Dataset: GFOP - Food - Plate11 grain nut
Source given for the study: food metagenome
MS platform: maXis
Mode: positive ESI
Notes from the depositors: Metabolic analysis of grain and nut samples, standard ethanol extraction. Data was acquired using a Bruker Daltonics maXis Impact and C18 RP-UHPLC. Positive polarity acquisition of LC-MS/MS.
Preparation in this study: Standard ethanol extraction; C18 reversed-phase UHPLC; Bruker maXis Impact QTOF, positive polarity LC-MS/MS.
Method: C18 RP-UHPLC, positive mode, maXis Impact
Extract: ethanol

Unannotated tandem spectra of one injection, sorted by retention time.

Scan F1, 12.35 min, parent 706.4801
562.4906|4%
641.5153|9%
704.6309|4%
706.4837|100%

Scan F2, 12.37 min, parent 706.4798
409.2685|4%
447.3010|4%
706.4844|100%

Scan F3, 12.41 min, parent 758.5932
120.9668|8%
164.0088|18%
184.0748|5%
236.1477|5%
457.2365|14%
480.3604|7%
496.3705|21%
498.3779|27%
499.3816|6%
599.5117|7%
621.4861|15%
622.4915|5%
755.4553|41%
756.4911|33%
756.9940|15%
758.5910|100%

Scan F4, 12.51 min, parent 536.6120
270.3151|3%
282.2777|14%
283.2758|3%
300.2910|3%
520.5871|4%
534.5677|4%
536.6124|100%

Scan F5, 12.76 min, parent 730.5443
124.9981|4%
184.0732|100%
185.0793|5%
587.5048|13%
588.4995|7%
617.4605|5%
727.4608|5%
730.5386|13%

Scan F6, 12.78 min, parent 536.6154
282.2841|3%
299.3096|3%
520.5794|3%
536.6136|100%

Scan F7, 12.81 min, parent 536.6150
282.2751|4%
536.6132|100%

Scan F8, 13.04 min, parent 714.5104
121.1026|4%
239.2356|6%
261.2180|3%
263.2374|3%
282.2780|10%
304.2629|29%
305.2666|4%
573.4887|100%
574.4904|42%
575.4542|3%
575.4999|11%
597.4833|4%
598.4948|3%
599.4999|7%
619.4788|4%
621.4819|4%
711.4308|21%
712.4371|11%

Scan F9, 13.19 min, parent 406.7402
86.0977|49%
124.9985|55%
140.9830|18%
154.9978|22%
157.0155|31%
163.0147|86%
166.9998|18%
169.0181|21%
174.9890|35%
176.9863|28%
181.0265|29%
184.0732|100%
185.0083|25%
189.0052|47%
191.0018|28%
203.0204|17%
225.0427|25%
332.1559|29%

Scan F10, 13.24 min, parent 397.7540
86.0969|11%
124.9994|13%
163.0155|18%
180.9550|3%
181.0252|4%
184.0736|10%
198.9673|3%
216.9794|3%
313.2065|7%
317.1793|67%
318.1826|15%
331.2160|21%
332.2176|4%
335.1887|100%
336.1925|25%
337.1951|4%
339.1837|3%
353.2005|4%

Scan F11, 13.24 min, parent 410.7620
86.0959|5%
124.9990|8%
163.0143|13%
180.9585|3%
181.0251|2%
184.0727|10%
198.9673|4%
216.9761|4%
317.1805|4%
319.1955|22%
320.1990|4%
335.1892|8%
337.2049|100%
338.2082|19%
339.2086|3%
355.2159|15%
356.2190|3%

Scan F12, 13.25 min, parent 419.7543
86.0972|33%
125.0001|49%
155.0010|12%
163.0143|72%
174.9904|16%
181.0274|21%
184.0731|100%
189.0033|37%
191.0015|13%
225.0441|12%
256.0064|12%
331.1378|16%
333.1530|41%
334.1563|23%
335.1669|89%
336.1708|21%
351.1609|30%
353.1785|23%

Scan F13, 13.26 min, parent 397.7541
86.0968|9%
115.9599|5%
124.9994|13%
133.9700|5%
163.0149|18%
181.0230|3%
184.0735|14%
216.9779|4%
245.1070|3%
313.2047|8%
317.1790|66%
318.1842|16%
331.2164|22%
332.2196|6%
335.1898|100%
336.1915|23%
337.2004|4%
353.1993|4%

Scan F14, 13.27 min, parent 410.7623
86.0969|6%
124.9995|7%
163.0161|14%
181.0238|3%
184.0720|7%
198.9670|3%
216.9784|4%
317.1786|4%
319.1947|18%
320.1996|3%
335.1898|7%
336.1906|2%
337.2052|100%
338.2080|18%
339.2121|4%
355.2164|16%
356.2231|4%

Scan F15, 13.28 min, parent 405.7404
86.0975|22%
124.9995|43%
155.0017|7%
163.0147|59%
166.0631|7%
181.0268|12%
184.0715|38%
255.0692|7%
256.0008|9%
281.0981|12%
327.1607|13%
329.1220|16%
331.1361|29%
332.1479|8%
333.1507|100%
334.1543|24%
337.2023|13%
347.1880|12%

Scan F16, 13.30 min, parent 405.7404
86.0974|22%
125.0006|38%
163.0151|43%
164.9982|8%
181.0276|9%
184.0752|24%
241.0491|8%
283.1134|7%
327.1584|7%
329.1234|13%
329.1818|9%
331.1384|21%
333.1516|100%
334.1559|21%
335.1925|9%
337.2008|10%
347.1880|8%
365.1945|7%
